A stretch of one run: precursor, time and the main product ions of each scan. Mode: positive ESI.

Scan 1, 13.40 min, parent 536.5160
Peak: 72.922 / 5
Peak: 87.947 / 5
Peak: 97.068 / 4
Peak: 107.086 / 3
Peak: 115.061 / 4
Peak: 125.134 / 3
Peak: 128.118 / 5
Peak: 132.919 / 4
Peak: 137.134 / 4
Peak: 149.103 / 4
Peak: 149.139 / 3
Peak: 154.995 / 3
Peak: 168.178 / 3
Peak: 172.983 / 4
Peak: 184.082 / 4
Peak: 208.179 / 4
Peak: 222.239 / 3
Peak: 250.258 / 20
Peak: 251.259 / 4
Peak: 252.277 / 4
Peak: 252.902 / 4
Peak: 256.264 / 4
Peak: 262.259 / 100
Peak: 263.260 / 17
Peak: 264.272 / 13
Peak: 265.276 / 5
Peak: 276.952 / 3
Peak: 280.266 / 20
Peak: 280.310 / 4
Peak: 340.304 / 4
Peak: 373.189 / 3
Peak: 375.181 / 4
Peak: 387.819 / 4
Peak: 419.239 / 3
Peak: 498.289 / 3
Peak: 533.499 / 6

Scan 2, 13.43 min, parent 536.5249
Peak: 46.024 / 4
Peak: 127.118 / 4
Peak: 135.141 / 5
Peak: 136.125 / 3
Peak: 137.096 / 3
Peak: 139.005 / 3
Peak: 155.030 / 3
Peak: 169.202 / 4
Peak: 173.999 / 4
Peak: 236.245 / 4
Peak: 245.061 / 3
Peak: 250.261 / 15
Peak: 251.268 / 5
Peak: 252.278 / 5
Peak: 256.271 / 6
Peak: 261.806 / 3
Peak: 262.263 / 100
Peak: 263.266 / 29
Peak: 264.277 / 19
Peak: 265.148 / 4
Peak: 280.272 / 14
Peak: 281.280 / 11
Peak: 282.294 / 4
Peak: 284.301 / 3
Peak: 304.775 / 4
Peak: 326.290 / 4
Peak: 363.322 / 4
Peak: 396.041 / 4
Peak: 433.107 / 3
Peak: 433.343 / 4
Peak: 489.495 / 5
Peak: 492.449 / 3
Peak: 497.295 / 6
Peak: 500.212 / 5
Peak: 518.507 / 5
Peak: 534.521 / 5

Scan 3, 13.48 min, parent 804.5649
Peak: 113.145 / 7
Peak: 117.071 / 8
Peak: 146.983 / 37
Peak: 156.968 / 10
Peak: 157.107 / 8
Peak: 175.111 / 9
Peak: 184.075 / 100
Peak: 184.118 / 14
Peak: 203.180 / 7
Peak: 265.254 / 8
Peak: 267.046 / 14
Peak: 313.294 / 7
Peak: 314.280 / 7
Peak: 345.787 / 9
Peak: 364.000 / 7
Peak: 374.235 / 8
Peak: 424.240 / 11
Peak: 564.507 / 8
Peak: 577.517 / 7
Peak: 587.737 / 8
Peak: 599.608 / 8
Peak: 601.525 / 11
Peak: 601.608 / 7
Peak: 621.501 / 12
Peak: 622.501 / 11
Peak: 623.516 / 22
Peak: 624.536 / 7
Peak: 647.532 / 8
Peak: 655.197 / 8
Peak: 745.504 / 19
Peak: 746.491 / 13
Peak: 747.503 / 11
Peak: 748.514 / 7
Peak: 771.516 / 8
Peak: 802.577 / 11
Peak: 804.572 / 22

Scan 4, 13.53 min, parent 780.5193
Peak: 146.975 / 14
Peak: 184.065 / 100
Peak: 185.070 / 10
Peak: 385.251 / 2
Peak: 465.221 / 2
Peak: 575.475 / 7
Peak: 576.479 / 4
Peak: 597.461 / 11
Peak: 597.549 / 2
Peak: 598.460 / 4
Peak: 721.447 / 8
Peak: 722.446 / 4
Peak: 780.517 / 15

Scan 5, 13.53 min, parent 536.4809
Peak: 107.079 / 3
Peak: 109.097 / 3
Peak: 110.089 / 3
Peak: 112.992 / 3
Peak: 135.111 / 4
Peak: 187.024 / 3
Peak: 210.149 / 3
Peak: 236.231 / 3
Peak: 246.216 / 3
Peak: 250.244 / 9
Peak: 251.254 / 3
Peak: 252.261 / 16
Peak: 252.936 / 3
Peak: 253.256 / 3
Peak: 253.822 / 4
Peak: 256.252 / 7
Peak: 262.243 / 41
Peak: 262.306 / 4
Peak: 263.246 / 12
Peak: 264.257 / 100
Peak: 265.259 / 14
Peak: 280.250 / 15
Peak: 282.268 / 16
Peak: 308.946 / 3
Peak: 356.138 / 3
Peak: 381.315 / 3
Peak: 390.259 / 4
Peak: 426.783 / 4
Peak: 481.287 / 3
Peak: 497.256 / 9
Peak: 497.286 / 3
Peak: 518.468 / 4
Peak: 520.492 / 8
Peak: 520.559 / 3
Peak: 521.487 / 5
Peak: 533.364 / 3

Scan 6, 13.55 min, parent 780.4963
Peak: 124.992 / 2
Peak: 146.971 / 18
Peak: 147.971 / 2
Peak: 184.060 / 100
Peak: 185.061 / 5
Peak: 263.215 / 3
Peak: 575.465 / 5
Peak: 576.472 / 3
Peak: 597.443 / 11
Peak: 598.448 / 4
Peak: 721.425 / 10
Peak: 722.432 / 6
Peak: 780.495 / 10

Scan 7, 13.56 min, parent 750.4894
Peak: 93.072 / 13
Peak: 97.058 / 14
Peak: 105.066 / 14
Peak: 107.080 / 18
Peak: 123.112 / 16
Peak: 133.092 / 15
Peak: 141.116 / 12
Peak: 145.087 / 18
Peak: 149.913 / 14
Peak: 161.120 / 19
Peak: 165.149 / 13
Peak: 184.059 / 51
Peak: 191.163 / 12
Peak: 195.162 / 12
Peak: 203.125 / 13
Peak: 203.158 / 13
Peak: 221.176 / 15
Peak: 231.205 / 15
Peak: 260.229 / 13
Peak: 266.266 / 13
Peak: 269.210 / 15
Peak: 292.283 / 21
Peak: 294.294 / 19
Peak: 309.787 / 12
Peak: 310.179 / 13
Peak: 361.249 / 39
Peak: 362.259 / 23
Peak: 364.233 / 33
Peak: 387.258 / 57
Peak: 388.265 / 12
Peak: 389.277 / 100
Peak: 390.262 / 30
Peak: 604.487 / 12
Peak: 609.476 / 19
Peak: 610.501 / 17
Peak: 611.492 / 18

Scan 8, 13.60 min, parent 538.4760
Peak: 252.247 / 11
Peak: 253.253 / 2
Peak: 264.248 / 100
Peak: 265.250 / 18
Peak: 282.257 / 15
Peak: 520.468 / 4

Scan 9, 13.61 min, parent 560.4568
Peak: 104.992 / 6
Peak: 127.999 / 6
Peak: 129.058 / 7
Peak: 132.093 / 7
Peak: 137.085 / 5
Peak: 158.956 / 6
Peak: 163.103 / 4
Peak: 184.873 / 5
Peak: 191.083 / 7
Peak: 212.154 / 5
Peak: 229.098 / 6
Peak: 270.181 / 5
Peak: 277.191 / 7
Peak: 288.112 / 5
Peak: 288.153 / 5
Peak: 293.171 / 6
Peak: 333.167 / 5
Peak: 340.973 / 4
Peak: 347.219 / 5
Peak: 354.173 / 6
Peak: 357.115 / 5
Peak: 371.410 / 5
Peak: 387.157 / 5
Peak: 392.868 / 5
Peak: 420.793 / 5
Peak: 435.044 / 5
Peak: 447.344 / 6
Peak: 467.825 / 7
Peak: 493.521 / 7
Peak: 495.201 / 4
Peak: 503.387 / 5
Peak: 555.666 / 7
Peak: 557.448 / 5
Peak: 558.364 / 6
Peak: 558.443 / 5
Peak: 560.456 / 100

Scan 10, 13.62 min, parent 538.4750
Peak: 252.247 / 12
Peak: 264.247 / 100
Peak: 265.250 / 20
Peak: 282.255 / 15
Peak: 283.257 / 3
Peak: 520.464 / 3

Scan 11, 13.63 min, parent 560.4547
Peak: 123.028 / 5
Peak: 129.056 / 3
Peak: 158.950 / 4
Peak: 162.063 / 5
Peak: 189.170 / 4
Peak: 245.094 / 4
Peak: 253.024 / 4
Peak: 262.233 / 4
Peak: 277.042 / 3
Peak: 277.273 / 2
Peak: 282.254 / 4
Peak: 306.963 / 3
Peak: 332.205 / 4
Peak: 347.770 / 4
Peak: 350.988 / 5
Peak: 412.773 / 3
Peak: 415.260 / 3
Peak: 417.333 / 3
Peak: 419.264 / 4
Peak: 473.260 / 3
Peak: 479.381 / 3
Peak: 499.379 / 2
Peak: 519.269 / 2
Peak: 522.204 / 3
Peak: 529.753 / 5
Peak: 542.455 / 3
Peak: 544.450 / 2
Peak: 546.481 / 3
Peak: 554.746 / 4
Peak: 558.462 / 3
Peak: 558.737 / 3
Peak: 560.457 / 100

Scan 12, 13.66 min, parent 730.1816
Peak: 73.045 / 6
Peak: 95.072 / 7
Peak: 123.106 / 7
Peak: 133.075 / 6
Peak: 141.153 / 7
Peak: 165.150 / 6
Peak: 184.057 / 100
Peak: 184.106 / 6
Peak: 185.062 / 8
Peak: 188.223 / 4
Peak: 195.125 / 5
Peak: 206.089 / 6
Peak: 215.167 / 8
Peak: 245.782 / 4
Peak: 307.270 / 7
Peak: 339.257 / 11
Peak: 340.256 / 5
Peak: 363.257 / 15
Peak: 363.325 / 4
Peak: 364.230 / 6
Peak: 364.273 / 6
Peak: 373.312 / 6
Peak: 505.301 / 6
Peak: 519.089 / 7
Peak: 534.091 / 6
Peak: 560.457 / 15
Peak: 560.587 / 7
Peak: 561.465 / 22
Peak: 563.457 / 5
Peak: 589.460 / 5
Peak: 590.469 / 6
Peak: 591.478 / 8
Peak: 727.391 / 5
Peak: 727.443 / 7
Peak: 727.966 / 6
Peak: 728.432 / 6

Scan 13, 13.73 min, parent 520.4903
Peak: 135.000 / 2
Peak: 250.245 / 3
Peak: 252.259 / 13
Peak: 253.262 / 2
Peak: 256.253 / 2
Peak: 264.259 / 100
Peak: 265.262 / 26
Peak: 282.268 / 22
Peak: 283.270 / 4
Peak: 307.094 / 3
Peak: 363.155 / 2
Peak: 419.219 / 2
Peak: 490.487 / 3

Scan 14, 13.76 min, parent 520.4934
Peak: 121.098 / 2
Peak: 142.028 / 2
Peak: 169.020 / 3
Peak: 176.049 / 2
Peak: 251.035 / 3
Peak: 252.262 / 18
Peak: 253.263 / 2
Peak: 257.258 / 2
Peak: 264.261 / 100
Peak: 265.262 / 25
Peak: 282.270 / 22
Peak: 283.274 / 4
Peak: 363.160 / 3
Peak: 520.487 / 3

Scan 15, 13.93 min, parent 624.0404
Peak: 267.941 / 2
Peak: 393.973 / 3
Peak: 413.983 / 3
Peak: 455.993 / 4
Peak: 475.998 / 2
Peak: 477.994 / 9
Peak: 540.012 / 14
Peak: 541.013 / 4
Peak: 558.023 / 6
Peak: 622.036 / 100

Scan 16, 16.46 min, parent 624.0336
Peak: 289.944 / 2
Peak: 331.951 / 3
Peak: 351.958 / 2
Peak: 393.970 / 5
Peak: 413.976 / 4
Peak: 455.987 / 4
Peak: 475.993 / 3
Peak: 477.988 / 6
Peak: 540.004 / 18
Peak: 541.005 / 3
Peak: 558.016 / 6
Peak: 622.029 / 100
Peak: 624.032 / 3

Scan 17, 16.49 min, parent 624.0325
Peak: 331.952 / 2
Peak: 393.970 / 5
Peak: 413.977 / 3
Peak: 415.971 / 3
Peak: 455.987 / 4
Peak: 475.992 / 3
Peak: 477.988 / 6
Peak: 540.006 / 14
Peak: 558.015 / 5
Peak: 622.029 / 100
Peak: 624.031 / 3

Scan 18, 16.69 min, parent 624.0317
Peak: 393.969 / 4
Peak: 413.976 / 2
Peak: 455.986 / 3
Peak: 475.993 / 3
Peak: 477.988 / 6
Peak: 540.005 / 14
Peak: 558.016 / 5
Peak: 622.029 / 100
Peak: 624.035 / 2

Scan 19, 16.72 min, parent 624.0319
Peak: 331.952 / 2
Peak: 393.968 / 3
Peak: 413.976 / 2
Peak: 415.972 / 2
Peak: 455.985 / 2
Peak: 475.991 / 4
Peak: 477.987 / 5
Peak: 540.005 / 13
Peak: 541.008 / 2
Peak: 558.014 / 5
Peak: 622.029 / 100
Peak: 624.031 / 3

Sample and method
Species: Homo sapiens
MS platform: maXis
Method: aqueous extract, maXis
Material: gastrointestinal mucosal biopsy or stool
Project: Human dataset
Repository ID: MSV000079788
